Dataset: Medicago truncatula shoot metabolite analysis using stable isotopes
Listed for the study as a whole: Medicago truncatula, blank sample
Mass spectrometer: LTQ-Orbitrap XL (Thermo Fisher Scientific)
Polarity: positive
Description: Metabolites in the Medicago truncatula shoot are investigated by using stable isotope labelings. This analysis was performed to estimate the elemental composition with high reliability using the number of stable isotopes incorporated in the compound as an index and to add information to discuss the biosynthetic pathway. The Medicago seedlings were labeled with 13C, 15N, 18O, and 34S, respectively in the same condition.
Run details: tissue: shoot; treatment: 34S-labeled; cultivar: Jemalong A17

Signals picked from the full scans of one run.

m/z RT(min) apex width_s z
228.065 18.41 1.9e5 10 -
369.192 18.41 1.6e5 9 -
207.138 18.41 1.1e5 9 -
351.181 18.41 1.0e5 9 -
223.108 18.41 1.0e5 8 -
565.262 18.41 9.9e4 8 -
547.241 18.41 9.6e4 8 -
370.171 18.45 3.1e5 7 -
335.134 18.45 1.7e5 9 -
281.133 18.45 1.6e5 7 -
317.124 18.45 1.6e5 7 -
295.166 18.45 1.5e5 7 -
530.214 18.45 1.4e5 7 1
341.664 18.45 1.3e5 7 -
375.127 18.45 1.2e5 9 -
303.115 18.45 1.2e5 7 -
499.276 18.45 1.1e5 9 -
344.228 18.47 4.0e5 7 -
433.117 18.47 2.7e5 8 -
294.861 18.47 1.7e5 10 3
471.082 18.50 3.5e5 11 1
331.151 18.50 1.8e5 6 -
433.105 18.50 1.7e5 8 -
361.081 18.50 1.2e5 15 -
457.093 18.50 9.8e4 9 -
155.154 18.52 6.9e5 5 -
793.208 18.52 4.9e5 9 1
173.526 18.52 3.6e5 11 2
368.192 18.52 3.6e5 9 -
471.091 18.52 3.6e5 9 1
613.172 18.52 3.5e5 6 2
774.235 18.52 3.4e5 6 2
468.161 18.52 3.1e5 8 1
829.236 18.52 3.0e5 6 2
668.172 18.52 2.8e5 6 2
683.208 18.52 2.6e5 8 1
466.165 18.52 2.4e5 8 1
935.299 18.52 2.3e5 6 -
108.284 18.52 2.1e5 9 -
990.299 18.52 2.1e5 6 -
450.161 18.52 1.5e5 6 -
799.226 18.52 1.4e5 9 1
903.207 18.52 1.3e5 8 1
664.235 18.52 1.2e5 6 -
307.103 18.52 1.2e5 9 -
884.738 18.52 1.1e5 6 -
880.800 18.52 1.1e5 6 -
427.267 18.52 9.8e4 8 -
231.050 18.55 6.6e5 9 1
497.115 18.55 4.8e5 8 1
433.148 18.55 4.6e5 9 -
342.108 18.55 3.9e5 8 2
479.104 18.55 3.8e5 8 -
503.171 18.55 3.4e5 8 2
571.188 18.55 3.3e5 8 1
645.261 18.55 2.8e5 8 -
314.076 18.55 2.8e5 9 2
719.235 18.55 2.5e5 8 -
553.177 18.55 2.3e5 8 -
401.978 18.55 1.9e5 8 -
361.090 18.55 1.7e5 11 -
105.018 18.55 1.7e5 8 -
305.124 18.55 1.6e5 8 -
515.125 18.55 1.6e5 8 -
461.093 18.55 1.3e5 8 -
589.199 18.55 1.3e5 8 -
1005.335 18.55 1.2e5 8 -
401.479 18.55 1.1e5 6 -
341.158 18.55 1.1e5 11 -
340.170 18.55 1.0e5 9 -
344.134 18.58 6.1e5 8 1
367.160 18.58 5.0e5 8 1
401.726 18.58 1.5e5 6 2
407.087 18.58 1.4e5 15 -
401.228 18.58 1.3e5 6 -
182.531 18.58 1.1e5 13 2
389.142 18.58 1.0e5 8 -
349.150 18.58 1.0e5 8 -
156.158 18.60 2.1e5 10 -
888.372 18.60 1.9e5 8 1
546.209 18.60 1.6e5 8 1
778.372 18.60 1.6e5 6 -
893.328 18.60 1.5e5 6 -
349.090 18.60 1.4e5 6 -
400.150 18.60 1.3e5 6 -
456.245 18.63 5.5e5 7 1
239.086 18.63 5.2e5 9 2
295.103 18.63 2.6e5 7 -
307.175 18.63 1.7e5 7 -
484.276 18.63 1.3e5 7 -
312.166 18.63 1.0e5 7 -
373.184 18.63 9.7e4 7 -
335.124 18.66 2.0e5 9 -
389.132 18.66 1.6e5 7 1
547.240 18.66 1.4e5 7 -
400.182 18.66 1.3e5 9 -
238.069 18.66 9.9e4 9 -
327.142 18.69 1.4e5 7 -
350.218 18.69 1.4e5 7 -
322.186 18.69 1.1e5 7 -
483.244 18.69 1.0e5 13 -
406.208 18.72 3.3e5 9 1
411.163 18.72 2.0e5 9 -
138.055 18.72 2.0e5 11 1
412.218 18.72 1.8e5 9 -
209.117 18.72 1.7e5 9 -
361.184 18.72 1.7e5 8 -
339.202 18.72 1.6e5 8 -
356.228 18.72 1.1e5 8 -
419.155 18.72 1.1e5 9 -
1079.100 18.75 3.3e5 10 3
925.658 18.75 1.6e5 10 -
925.229 18.75 1.6e5 10 -
928.795 18.75 1.2e5 10 -
420.187 18.75 1.1e5 10 -
371.207 18.75 1.0e5 10 -
929.080 18.75 1.0e5 8 -
429.210 18.75 9.6e4 10 -
928.366 18.75 9.6e4 10 -
218.102 18.78 5.0e5 10 1
186.956 18.78 5.0e5 8 -
158.961 18.78 3.0e5 8 -
425.202 18.78 2.9e5 10 1
465.187 18.78 2.7e5 10 1
925.372 18.78 1.7e5 10 -
1078.933 18.78 1.7e5 10 3
925.515 18.78 1.7e5 10 -
424.255 18.78 1.7e5 10 -
358.207 18.78 1.6e5 10 -
132.004 18.78 1.5e5 159 -
131.129 18.78 1.5e5 8 -
928.509 18.78 1.3e5 10 -
209.154 18.78 1.2e5 10 -
227.983 18.78 1.1e5 8 -
111.020 18.78 1.1e5 10 -
265.155 18.81 3.7e5 8 1
361.140 18.81 2.4e5 10 -
130.159 18.81 1.5e5 10 -
406.171 18.81 1.0e5 8 -
316.212 18.85 3.5e5 8 -
413.756 18.89 4.8e5 9 2
409.111 18.89 2.2e5 9 -
404.156 18.89 2.2e5 9 -
339.119 18.89 1.7e5 9 -
300.199 18.89 1.5e5 10 2
408.161 18.89 1.4e5 28 1
225.076 18.89 1.1e5 9 -
233.555 18.89 1.1e5 9 -
356.192 18.89 9.8e4 9 -
405.230 18.92 2.0e5 8 -
183.102 18.92 2.0e5 8 -
405.481 18.92 1.5e5 8 -
351.202 18.92 1.3e5 8 -
381.176 18.92 1.3e5 10 -
404.732 18.92 1.3e5 8 -
368.228 18.92 1.2e5 10 -
468.161 18.96 5.3e5 8 1
466.165 18.96 4.3e5 8 1
247.129 18.96 1.8e5 10 -
406.208 18.99 4.4e5 9 1
151.112 18.99 3.5e5 8 -
452.213 18.99 2.9e5 8 1
339.202 18.99 2.6e5 10 -
411.163 18.99 2.5e5 9 1
209.117 18.99 2.5e5 9 -
457.169 18.99 2.4e5 8 1
361.184 18.99 1.7e5 10 1
417.176 18.99 1.6e5 8 -
237.070 18.99 1.4e5 9 2
530.214 18.99 1.1e5 10 1
245.186 19.02 4.8e5 7 1
188.056 19.02 2.7e5 9 1
261.087 19.02 1.1e5 9 -
595.167 19.05 5.1e5 7 1
543.264 19.05 3.8e5 7 -
306.203 19.05 3.0e5 9 -
142.531 19.05 3.0e5 9 -
472.203 19.05 2.5e5 7 -
170.563 19.05 2.5e5 9 2
345.097 19.05 2.2e5 9 -
305.109 19.05 1.3e5 9 -
299.101 19.05 1.2e5 9 -
538.286 19.05 1.1e5 7 -
252.087 19.05 1.1e5 7 -
510.255 19.08 4.4e5 9 1
351.155 19.08 3.6e5 9 1
209.154 19.08 2.4e5 9 1
515.211 19.08 1.8e5 9 -
393.187 19.08 1.6e5 9 -
412.218 19.08 1.6e5 7 -
358.150 19.08 1.0e5 9 -
523.204 19.11 6.1e5 10 1
459.206 19.11 2.7e5 9 2
400.218 19.11 1.8e5 9 1
257.081 19.11 1.6e5 9 -
335.134 19.11 1.3e5 19 1
509.189 19.11 1.2e5 8 -
340.161 19.14 2.4e5 12 1
333.166 19.14 1.8e5 8 -
406.244 19.17 5.0e5 10 1
